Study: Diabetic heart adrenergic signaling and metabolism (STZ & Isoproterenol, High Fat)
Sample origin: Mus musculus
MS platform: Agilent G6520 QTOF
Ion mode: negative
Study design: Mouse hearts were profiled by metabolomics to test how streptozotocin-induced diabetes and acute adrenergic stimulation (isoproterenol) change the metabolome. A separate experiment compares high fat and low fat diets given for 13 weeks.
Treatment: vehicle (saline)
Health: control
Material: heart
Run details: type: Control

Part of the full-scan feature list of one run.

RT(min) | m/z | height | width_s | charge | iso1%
20.72 | 252.909 | 6.0e3 | 33 | - | -
20.76 | 234.900 | 1.6e4 | 35 | - | -
20.77 | 312.875 | 1.0e4 | 27 | 1 | 18
21.06 | 208.922 | 4.8e3 | 27 | - | -
21.17 | 232.911 | 2.4e4 | 24 | - | -
21.19 | 286.897 | 8.5e3 | 23 | 1 | 20
21.30 | 362.033 | 4.2e4 | 9 | 1 | 15
21.30 | 272.868 | 1.4e4 | 8 | - | -
21.34 | 710.068 | 6.9e3 | 10 | 1 | 30
21.40 | 444.992 | 5.4e3 | 22 | 1 | 17
21.42 | 210.988 | 5.3e3 | 24 | - | -
21.44 | 369.004 | 3.9e4 | 28 | 1 | 14
21.44 | 718.043 | 5.0e3 | 21 | - | -
21.45 | 347.024 | 6.0e5 | 26 | 1 | 13
21.45 | 695.059 | 8.3e4 | 20 | 1 | 25
21.45 | 424.997 | 2.2e4 | 19 | 1 | 19
21.45 | 135.022 | 8.1e3 | 26 | 1 | 11
21.45 | 1043.095 | 7.0e3 | 18 | 1 | 41
21.47 | 502.972 | 2.1e4 | 18 | 1 | 26
21.49 | 404.979 | 6.5e3 | 29 | 1 | 18
21.49 | 733.013 | 5.3e3 | 23 | - | -
21.50 | 717.040 | 1.6e4 | 23 | - | -
21.50 | 562.937 | 5.5e3 | 17 | 1 | 31
21.54 | 406.985 | 1.2e4 | 22 | - | -
21.54 | 384.976 | 1.2e4 | 29 | 1 | 16
21.54 | 580.947 | 5.4e3 | 18 | - | -
21.65 | 446.946 | 2.0e4 | 11 | 1 | 26
21.67 | 194.894 | 5.4e4 | 12 | - | -
21.67 | 136.883 | 7.3e3 | 9 | - | -
21.69 | 272.869 | 2.9e4 | 12 | - | -
21.69 | 134.885 | 1.8e4 | 10 | - | -
21.69 | 176.884 | 1.2e4 | 11 | - | -
21.69 | 195.894 | 1.0e4 | 12 | - | -
21.69 | 116.921 | 8.7e3 | 11 | - | -
21.69 | 273.869 | 6.8e3 | 12 | - | -
21.69 | 350.844 | 6.7e3 | 13 | 1 | 29
21.69 | 196.893 | 5.2e3 | 12 | - | -
21.83 | 289.053 | 5.2e4 | 8 | 1 | 12
21.83 | 271.043 | 4.2e4 | 8 | 1 | 14
21.85 | 405.055 | 8.7e3 | 6 | 1 | 15
21.85 | 336.001 | 7.0e3 | 10 | 1 | 12
21.88 | 298.055 | 1.7e5 | 9 | 1 | 10
21.88 | 662.131 | 1.8e4 | 10 | 1 | 27
21.88 | 358.018 | 1.1e4 | 8 | 1 | 17
21.88 | 320.036 | 6.9e3 | 9 | 1 | 12
21.88 | 330.559 | 6.5e3 | 8 | 2 | 31
21.88 | 597.121 | 5.5e3 | 6 | 1 | 18
21.90 | 435.994 | 5.5e3 | 9 | 1 | 24
22.18 | 205.023 | 5.8e3 | 9 | - | -
22.28 | 191.008 | 6.1e4 | 11 | 1 | 8
22.28 | 197.028 | 4.4e4 | 10 | - | -
22.28 | 294.978 | 1.4e4 | 11 | 1 | 12
22.28 | 111.001 | 1.4e4 | 11 | 1 | 8
22.28 | 116.017 | 1.0e4 | 10 | - | -
22.28 | 300.998 | 8.4e3 | 12 | - | -
22.28 | 371.956 | 5.1e3 | 12 | - | -
22.30 | 372.953 | 1.9e4 | 12 | 1 | 23
22.32 | 378.973 | 1.3e4 | 11 | 1 | 15
23.92 | 426.001 | 4.9e4 | 11 | 1 | 14
23.92 | 447.983 | 5.9e3 | 12 | 1 | 20
24.52 | 230.517 | 1.8e4 | 12 | 2 | 20
24.52 | 308.492 | 9.0e3 | 12 | 1 | 17
24.54 | 462.046 | 4.8e4 | 11 | 1 | 17
24.54 | 484.027 | 6.8e3 | 11 | 1 | 16
24.54 | 292.876 | 5.9e3 | 159 | - | -
25.62 | 336.882 | 5.8e3 | 259 | - | -
25.75 | 154.937 | 1.1e4 | 328 | - | -
25.78 | 172.947 | 1.6e4 | 336 | - | -
26.11 | 426.002 | 1.4e4 | 11 | - | -
26.39 | 258.907 | 7.3e3 | 374 | - | -
26.63 | 232.911 | 2.5e4 | 287 | - | -
26.64 | 288.894 | 4.5e3 | 144 | - | -
26.71 | 286.897 | 8.2e3 | 286 | - | -
26.71 | 208.922 | 5.7e3 | 156 | - | -
26.86 | 325.016 | 8.7e3 | 12 | 1 | 22
26.86 | 289.042 | 6.9e3 | 14 | 1 | 24
26.88 | 211.067 | 3.3e4 | 10 | 1 | 17
26.88 | 93.027 | 2.2e4 | 10 | 1 | 7
26.88 | 271.086 | 1.0e4 | 10 | 1 | 19
26.88 | 59.009 | 1.0e4 | 11 | - | -
27.02 | 637.303 | 6.1e3 | 11 | 1 | 43
27.04 | 248.959 | 5.1e3 | 36 | - | -
27.07 | 285.083 | 1.3e4 | 10 | 1 | 23
27.16 | 593.278 | 4.7e3 | 12 | 1 | 36
27.19 | 519.087 | 1.3e4 | 22 | 1 | 38
27.19 | 643.292 | 7.2e3 | 11 | 1 | 35
27.21 | 265.133 | 9.6e3 | 8 | 1 | 11
27.26 | 619.292 | 1.6e4 | 12 | 1 | 34
27.29 | 465.107 | 9.9e3 | 17 | - | -
27.34 | 279.218 | 1.4e4 | 16 | 1 | 20
27.34 | 421.207 | 1.2e4 | 9 | 1 | 24
27.36 | 293.163 | 4.8e3 | 9 | - | -
27.44 | 441.112 | 7.3e4 | 15 | 1 | 31
27.44 | 405.136 | 5.6e4 | 16 | 1 | 34
27.46 | 255.219 | 2.4e4 | 12 | 1 | 16
27.47 | 281.233 | 9.6e3 | 23 | 1 | 21
27.62 | 621.308 | 2.2e4 | 15 | 1 | 36
27.75 | 910.518 | 1.8e4 | 42 | - | -
27.75 | 283.249 | 1.1e4 | 15 | 1 | 23
27.82 | 515.129 | 6.3e3 | 15 | 1 | 47
27.84 | 909.515 | 3.3e4 | 42 | - | -
27.90 | 762.480 | 1.3e4 | 72 | 1 | 46
27.92 | 788.496 | 1.7e4 | 97 | - | -
27.97 | 924.474 | 6.8e3 | 30 | - | -
28.00 | 789.499 | 9.2e3 | 103 | - | -
28.07 | 923.471 | 1.2e4 | 30 | - | -
28.37 | 331.251 | 4.9e3 | 68 | - | -
28.42 | 911.529 | 1.3e4 | 111 | - | -
28.43 | 635.183 | 4.1e4 | 25 | 1 | 52
28.43 | 599.208 | 1.5e4 | 22 | 1 | 52
28.55 | 892.572 | 5.9e3 | 153 | - | -
28.57 | 912.533 | 7.2e3 | 96 | - | -
28.60 | 885.517 | 3.2e5 | 96 | - | -
28.60 | 887.522 | 5.0e4 | 95 | - | -
28.67 | 886.520 | 1.7e5 | 95 | - | -
28.68 | 888.525 | 1.1e4 | 96 | - | -
28.75 | 894.554 | 1.2e4 | 158 | 1 | 55
29.63 | 738.477 | 5.0e3 | 96 | - | -
29.74 | 835.499 | 4.2e4 | 78 | 1 | 30
29.79 | 834.496 | 7.8e4 | 78 | - | -
29.91 | 829.252 | 5.6e3 | 68 | - | -
29.93 | 793.276 | 5.5e3 | 37 | - | -
30.04 | 765.495 | 5.1e3 | 85 | - | -
30.08 | 746.482 | 7.1e4 | 87 | 1 | 49
30.16 | 764.492 | 9.7e3 | 90 | - | -
30.31 | 863.521 | 6.1e3 | 92 | - | -
30.36 | 861.515 | 3.8e4 | 88 | - | -
30.42 | 862.518 | 1.9e4 | 93 | - | -
30.49 | 714.478 | 6.5e3 | 51 | - | -
30.52 | 772.497 | 4.2e4 | 63 | 1 | 51
30.62 | 774.504 | 7.1e3 | 81 | - | -
30.66 | 740.492 | 5.9e3 | 49 | - | -
30.69 | 794.522 | 1.1e4 | 129 | - | -
30.76 | 795.524 | 5.2e3 | 135 | - | -
30.84 | 818.555 | 5.5e3 | 117 | - | -
30.89 | 776.500 | 1.2e4 | 52 | 1 | 51
30.92 | 820.536 | 1.2e4 | 163 | - | -
31.00 | 722.483 | 9.1e3 | 50 | - | -
31.05 | 821.539 | 6.0e3 | 161 | - | -
31.07 | 723.482 | 5.6e3 | 58 | - | -
31.19 | 748.494 | 1.5e4 | 130 | - | -
31.25 | 749.497 | 1.0e4 | 71 | 1 | 42
31.32 | 868.551 | 8.1e3 | 252 | - | -
31.32 | 775.516 | 7.3e3 | 113 | - | -
31.35 | 870.553 | 1.7e4 | 91 | - | -
31.42 | 871.555 | 9.2e3 | 88 | - | -
31.45 | 887.531 | 2.9e4 | 69 | 1 | 53
31.58 | 889.538 | 5.1e3 | 67 | - | -
31.82 | 845.557 | 5.7e3 | 99 | - | -
31.92 | 844.553 | 1.0e4 | 103 | - | -
31.93 | 846.552 | 1.8e4 | 71 | 1 | 50
32.10 | 811.500 | 6.7e3 | 87 | - | -
32.21 | 810.497 | 1.3e4 | 87 | - | -
32.26 | 899.531 | 6.4e3 | 66 | - | -
32.86 | 786.497 | 7.2e3 | 93 | - | -
